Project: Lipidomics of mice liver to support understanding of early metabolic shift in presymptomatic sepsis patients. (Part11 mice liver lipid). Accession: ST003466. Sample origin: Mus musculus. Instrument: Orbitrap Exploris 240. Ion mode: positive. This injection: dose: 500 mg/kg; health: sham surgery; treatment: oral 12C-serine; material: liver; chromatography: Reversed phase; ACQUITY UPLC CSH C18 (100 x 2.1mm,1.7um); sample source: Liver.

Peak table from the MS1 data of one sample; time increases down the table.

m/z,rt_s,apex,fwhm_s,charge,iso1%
350.254,129,1.5e5,15,-,-
313.274,130,1.1e6,4,1,17
685.520,130,8.4e5,4,1,32
331.284,130,8.2e5,4,1,21
713.512,130,7.8e5,3,1,41
797.476,130,6.9e5,4,1,34
735.485,130,5.7e5,4,1,49
499.189,130,5.6e5,5,1,20
690.473,130,4.3e5,5,1,43
769.471,130,4.0e5,3,1,31
371.240,130,4.0e5,6,1,15
401.247,130,4.0e5,5,1,21
712.590,130,3.5e5,4,-,-
567.176,130,3.1e5,5,1,29
791.453,130,3.0e5,4,1,41
762.503,130,2.8e5,3,1,33
875.472,130,2.7e5,4,1,44
729.536,130,2.4e5,3,1,73
712.515,130,2.4e5,3,-,-
437.219,130,2.3e5,5,1,29
520.338,130,1.9e5,5,-,-
815.476,130,1.9e5,4,1,48
798.426,130,1.5e5,3,-,-
515.161,130,1.5e5,4,-,-
475.192,130,1.5e5,5,-,-
538.387,130,5.1e5,5,1,29
545.195,130,2.2e5,5,1,22
651.537,130,1.6e5,4,1,48
447.099,130,1.6e5,4,1,28
505.206,130,1.5e5,5,-,-
742.637,132,1.7e6,7,1,44
741.640,132,3.5e5,6,-,-
716.611,132,2.9e5,6,-,-
408.309,132,3.0e5,3,1,26
614.143,132,1.5e5,11,1,58
431.384,133,7.9e5,4,1,31
459.416,133,5.1e5,3,1,29
228.196,133,4.6e5,4,1,13
445.400,133,2.8e5,3,1,31
424.282,133,1.7e5,3,-,-
355.070,134,6.9e5,4,1,28
476.217,134,2.4e5,4,1,46
448.185,134,1.8e5,4,1,33
617.399,134,7.1e5,4,1,36
690.141,135,1.7e5,3,1,54
540.124,136,3.1e5,6,1,45
568.156,136,1.7e5,5,1,41
523.097,136,2.2e5,5,-,-
538.387,138,6.9e5,6,1,32
725.278,139,2.2e5,3,1,64
424.415,140,3.8e5,4,1,32
519.139,140,2.1e5,5,1,42
587.389,142,4.2e5,5,1,40
371.241,142,2.5e5,4,1,23
387.182,142,1.9e5,4,1,23
236.168,142,1.9e5,5,-,-
517.140,142,1.8e5,5,1,23
449.152,142,1.5e5,4,1,22
643.414,144,9.7e5,14,1,42
429.089,144,5.3e5,3,1,35
447.100,144,2.4e5,4,1,37
431.384,145,4.1e5,4,1,29
582.208,145,4.0e5,4,1,53
459.416,145,3.3e5,4,1,34
228.196,145,3.0e5,4,1,15
445.400,145,1.6e5,4,1,29
484.436,147,2.0e5,5,1,37
601.403,148,3.3e5,4,1,39
421.195,151,1.8e5,4,1,29
469.081,155,3.3e5,4,1,37
547.403,155,2.8e5,4,1,37
429.089,155,1.9e5,4,1,42
474.313,155,1.8e5,4,1,30
447.100,155,3.0e5,4,1,37
464.126,155,1.5e5,4,1,48
410.399,158,4.4e5,4,1,34
328.321,160,2.0e5,4,1,23
456.405,161,1.8e5,5,1,27
530.376,163,2.0e5,4,1,38
482.421,165,3.3e5,5,1,38
552.403,167,9.2e5,5,1,32
455.334,167,1.7e5,5,1,25
343.263,169,2.5e5,4,1,25
643.210,174,1.1e6,3,1,61
360.363,174,5.1e5,52,-,-
356.070,175,1.6e6,3,-,-
241.074,175,1.2e6,5,-,-
225.043,175,1.1e6,4,-,-
299.061,175,7.5e5,4,-,-
429.089,175,7.3e5,3,-,-
297.083,175,5.8e5,5,-,-
227.448,175,5.5e5,5,-,-
357.067,175,5.0e5,5,-,-
268.978,175,4.6e5,5,-,-
282.905,175,4.2e5,44,-,-
281.053,175,4.1e5,5,-,-
227.453,175,3.7e5,5,-,-
227.022,175,3.2e5,5,-,-
684.257,175,1.6e6,4,1,50
642.210,175,1.3e6,5,-,-
655.206,175,7.0e5,5,-,-
672.204,175,5.6e5,4,-,-
214.918,175,4.0e5,54,-,-
300.145,177,3.4e5,46,-,-
222.113,178,1.7e5,45,-,-
312.363,179,3.4e5,4,-,-
238.099,179,3.4e5,45,-,-
443.268,180,3.6e5,4,-,-
747.592,180,3.6e5,2,-,-
371.240,181,4.3e5,5,1,18
236.168,181,2.5e5,6,-,-
588.418,181,4.3e5,4,1,49
515.329,181,3.9e5,3,1,35
560.386,181,1.8e5,4,1,42
614.142,182,2.7e5,5,1,53
319.263,186,5.5e5,4,1,23
760.463,187,1.7e5,32,-,-
591.462,187,3.5e5,4,1,37
236.168,187,3.0e5,6,-,-
331.248,187,2.8e5,5,-,-
613.444,187,2.6e5,4,1,38
401.342,187,2.2e5,3,-,-
424.363,187,1.7e5,42,-,-
370.368,187,1.5e5,4,-,-
616.463,187,1.5e5,21,1,36
1034.678,187,1.5e5,6,-,-
746.595,188,1.5e6,5,-,-
739.606,188,1.4e6,3,1,45
741.582,188,1.1e6,3,1,40
341.305,188,8.5e5,4,1,25
791.547,188,7.3e5,3,1,35
770.535,188,5.7e5,3,1,42
853.538,188,5.7e5,5,1,52
397.272,188,4.7e5,5,1,28
762.570,188,3.4e5,5,-,-
785.598,188,3.3e5,3,1,77
557.443,188,3.3e5,3,-,-
453.254,188,2.8e5,3,-,-
869.561,188,2.4e5,3,-,-
785.547,188,2.2e5,3,1,48
1037.827,188,2.2e5,3,1,72
465.250,188,2.0e5,5,-,-
654.332,188,1.9e5,5,1,43
788.542,188,1.9e5,4,1,58
665.529,188,1.9e5,3,1,37
518.369,188,1.9e5,5,-,-
461.241,188,1.5e5,3,-,-
615.455,188,1.5e5,5,2,72
854.490,188,1.5e5,3,-,-
638.464,188,1.5e5,4,-,-
769.574,189,1.4e6,3,1,46
511.256,189,1.3e6,5,1,27
359.316,189,9.9e5,4,1,23
371.240,189,7.3e5,5,1,18
427.290,189,4.9e5,5,1,34
527.220,189,3.8e5,5,-,-
768.578,189,3.4e5,3,-,-
818.565,189,2.9e5,3,1,55
838.559,189,2.8e5,3,1,43
338.342,189,2.7e5,6,-,-
780.516,189,2.7e5,3,1,64
825.534,189,2.6e5,4,1,58
768.651,189,2.5e5,4,-,-
875.520,189,2.5e5,5,1,69
718.501,189,2.3e5,4,1,32
274.274,189,2.2e5,44,-,-
846.550,189,2.1e5,4,-,-
503.329,189,2.1e5,3,-,-
847.513,189,2.1e5,5,-,-
607.457,189,2.1e5,5,-,-
203.086,189,1.9e5,12,-,-
931.535,189,1.9e5,5,1,54
376.342,189,1.8e5,4,-,-
496.421,189,1.8e5,44,1,29
484.384,189,1.8e5,44,-,-
870.553,189,1.5e5,6,-,-
429.279,189,4.8e5,5,1,32
848.516,189,2.3e5,9,1,70
452.395,189,1.8e5,38,-,-
593.442,189,1.8e5,4,2,61
871.541,189,1.7e5,4,-,-
1006.719,189,1.6e5,8,1,62
629.439,189,1.6e5,5,1,44
798.699,190,1.4e6,6,1,44
769.672,190,4.8e5,5,-,-
784.684,190,4.7e5,5,1,66
797.703,190,3.2e5,6,-,-
501.227,190,2.6e5,6,-,-
579.244,190,2.4e5,7,1,23
595.208,190,1.9e5,7,-,-
350.254,190,1.7e5,24,-,-
573.226,190,1.5e5,5,-,-
710.394,190,1.4e5,7,1,43
424.343,191,3.4e5,4,1,36
336.326,191,1.7e5,3,-,-
495.230,191,1.6e5,7,-,-
614.143,191,1.1e6,4,1,54
480.405,191,5.6e5,3,1,33
452.374,191,2.8e5,3,1,33
571.430,191,1.6e5,5,2,60
772.464,192,1.9e5,5,1,62
716.401,192,1.4e5,5,1,60
550.236,193,6.2e5,3,1,51
429.089,193,4.2e5,3,1,39
505.178,193,2.2e5,3,1,39
449.115,193,2.1e5,4,-,-
482.405,194,2.4e5,44,-,-
464.374,194,1.7e5,4,1,45
556.442,194,1.5e5,44,-,-
526.431,194,2.4e5,44,-,-
391.284,194,1.8e5,5,1,33
413.266,194,1.6e5,5,1,43
814.559,194,1.6e5,15,1,59
554.176,195,1.7e6,4,1,47
519.139,195,1.1e6,3,1,52
582.208,195,9.8e5,3,1,53
559.131,195,4.9e5,4,1,53
575.106,195,4.2e5,3,1,52
596.223,195,3.3e5,4,1,44
447.099,195,3.2e5,4,1,43
503.108,196,3.5e5,4,1,44
524.130,196,2.9e5,3,1,43
507.103,196,2.3e5,3,1,30
438.379,196,2.1e5,44,1,30
614.484,196,1.5e5,44,-,-
611.167,196,2.7e5,4,-,-
568.192,196,2.3e5,3,1,48
778.211,196,2.0e5,3,1,74
657.228,196,2.0e5,4,-,-
658.227,196,1.4e5,2,1,34
214.918,197,2.4e5,33,-,-
521.117,197,2.3e5,3,1,43
295.263,198,2.1e5,3,-,-
416.374,199,1.2e6,4,1,23
444.405,199,1.2e6,4,1,29
259.190,199,1.1e6,3,1,16
409.272,199,5.7e5,4,1,23
430.389,199,4.5e5,4,1,31
241.180,199,2.3e5,3,-,-
388.342,199,1.6e5,3,-,-
263.237,199,1.6e5,4,-,-
452.446,203,2.7e5,4,1,33
478.178,205,1.7e6,4,1,45
297.082,205,3.5e5,4,-,-
355.070,205,2.5e5,4,1,29
656.226,206,4.1e5,4,1,60
593.158,206,2.8e5,3,-,-
594.159,206,1.8e5,3,1,50
299.062,206,1.7e5,4,1,25
633.148,206,1.5e5,3,-,-
362.298,206,1.6e6,4,2,47
538.145,206,5.4e5,4,1,50
521.118,206,2.5e5,4,-,-
431.068,206,2.0e5,3,1,39
878.611,206,1.6e5,4,1,45
630.174,207,2.8e5,3,1,58
658.203,207,2.4e5,3,1,54
490.426,208,2.2e5,6,1,41
512.468,210,1.7e5,4,1,32
368.425,212,9.2e5,5,1,26
546.407,212,6.4e5,4,1,39
473.318,212,4.9e5,4,1,38
518.375,212,1.9e5,4,1,42
584.451,213,1.7e5,3,1,54
566.176,214,6.6e5,4,1,52
299.062,214,2.9e5,5,1,18
223.064,214,2.1e5,4,-,-
580.192,214,1.5e5,4,1,56
640.479,216,2.4e5,4,1,47
645.434,216,2.2e5,8,1,47
478.178,216,2.4e5,4,1,45
355.070,216,2.2e5,4,1,28
723.588,217,1.5e6,5,1,48
362.298,217,8.4e5,5,2,46
562.402,218,3.4e5,3,1,35
489.313,219,1.8e5,4,1,31
839.563,220,3.0e5,4,1,37
459.302,220,1.7e6,4,1,32
518.376,220,7.6e5,3,1,34
481.284,220,5.0e5,3,1,32
407.316,220,2.9e5,3,1,23
497.258,220,2.9e5,3,-,-
560.423,220,1.8e5,3,-,-
546.407,220,1.6e5,3,-,-
502.344,220,1.5e5,3,-,-
480.406,220,1.5e5,3,-,-
389.397,221,2.8e5,45,-,-
791.562,223,8.7e5,3,-,-
838.559,223,6.8e5,9,-,-
743.240,223,6.6e5,5,-,-
889.500,223,6.4e5,7,-,-
729.225,224,1.5e6,4,-,-
297.082,224,1.4e6,3,-,-
463.130,224,1.4e6,3,-,-
717.229,224,1.2e6,3,-,-
227.450,224,9.4e5,3,-,-
519.139,224,8.7e5,4,-,-
225.043,224,7.1e5,5,-,-
359.029,224,5.7e5,5,-,-
429.089,224,1.5e6,4,-,-
716.229,224,1.4e6,5,-,-
633.151,224,1.1e6,4,-,-
746.222,224,5.5e5,5,-,-
628.195,226,1.8e6,5,1,64
656.226,226,1.4e6,5,-,-
657.227,226,1.0e6,2,-,-
790.558,228,1.2e6,11,1,41
696.541,228,2.4e5,5,-,-
740.221,228,1.8e5,5,-,-
645.434,228,2.5e5,6,-,-
572.422,229,6.4e5,6,1,34
238.099,229,4.2e5,19,1,11
354.409,229,3.9e5,4,1,24
640.479,229,2.7e5,5,-,-
544.391,229,2.0e5,5,-,-
499.334,230,3.8e5,5,-,-
242.121,230,1.6e5,55,-,-
814.559,231,5.2e5,5,1,50
774.564,233,2.1e5,6,-,-
340.394,234,6.8e5,4,1,26
360.324,234,3.6e5,4,1,24
675.676,234,3.3e5,3,1,48
624.520,235,3.8e5,3,1,40
860.544,235,2.4e5,5,1,52
596.488,235,1.8e5,4,1,47
407.316,235,1.7e5,5,1,24
376.298,235,1.5e5,5,-,-
688.161,236,8.9e5,5,1,67
638.463,237,1.9e5,7,1,42
886.560,240,1.8e5,5,1,42
586.439,241,4.4e5,4,1,40
513.349,241,3.8e5,4,1,40
371.240,241,2.4e5,6,1,20
822.147,241,1.9e5,5,1,74
669.154,241,1.7e5,3,1,57
732.221,242,3.1e5,4,1,67
760.256,242,1.6e5,3,1,66
710.521,242,1.5e5,5,1,49
836.544,242,1.4e6,5,1,50
819.517,242,2.3e5,5,1,53
654.458,242,1.6e5,5,1,30
841.499,243,2.4e5,5,1,50
606.476,246,5.6e5,5,1,31
814.559,246,2.3e5,8,1,53
667.177,246,1.2e6,4,1,63
297.279,246,3.2e5,5,1,22
312.326,246,3.0e5,4,1,24
595.137,246,2.7e5,4,-,-
707.169,246,1.9e5,4,1,55
505.087,246,1.5e5,4,1,26
568.458,247,2.5e5,4,1,35
624.520,247,1.8e5,4,1,41
732.244,247,1.6e5,5,1,56
503.107,248,1.9e5,3,1,38
624.255,249,9.2e5,4,1,60
638.271,249,2.3e5,4,1,51
503.887,250,1.0e6,5,2,73
1006.769,250,2.4e5,5,1,81
822.146,250,1.7e5,4,1,78
336.260,250,1.5e5,5,3,67
642.210,252,2.6e5,5,1,62
730.245,255,2.8e5,5,1,65
802.538,256,1.8e5,5,1,51
698.498,260,2.3e5,4,1,48
822.565,260,1.7e5,8,1,45
886.559,260,1.5e5,5,1,48
670.468,260,5.5e5,4,1,39
726.531,260,5.5e5,4,1,51
576.465,260,2.5e5,5,1,41
822.147,261,2.1e5,5,1,69
790.212,262,1.2e6,6,1,75
783.110,263,3.0e5,6,1,72
804.227,263,2.7e5,6,1,71
503.887,264,3.9e5,5,2,75
814.559,264,2.0e5,9,-,-
667.177,264,1.8e5,7,1,61
730.246,264,1.9e5,7,1,68
778.539,264,1.7e5,6,-,-
788.543,265,2.2e5,5,1,46
371.101,266,8.4e5,5,1,29
445.120,267,3.8e5,5,1,38
580.228,267,2.7e5,5,-,-
581.229,267,1.8e5,5,1,53
422.399,269,4.5e5,5,1,32
620.492,269,3.9e5,5,1,37
842.579,269,1.8e5,5,-,-
843.600,270,6.2e5,5,1,53
857.615,270,4.4e5,4,1,57
828.565,270,1.5e5,5,-,-
806.506,270,1.5e5,5,1,47
852.554,272,4.7e5,5,1,45
557.456,272,1.7e5,6,-,-
751.619,272,7.7e5,5,1,54
376.313,272,7.3e5,5,2,59
595.137,272,6.3e5,4,1,61
304.300,272,1.5e5,55,-,-
640.195,273,4.2e5,5,1,63
823.605,273,2.7e5,5,1,49
630.407,274,1.7e5,4,-,-
554.442,275,1.3e6,5,1,38
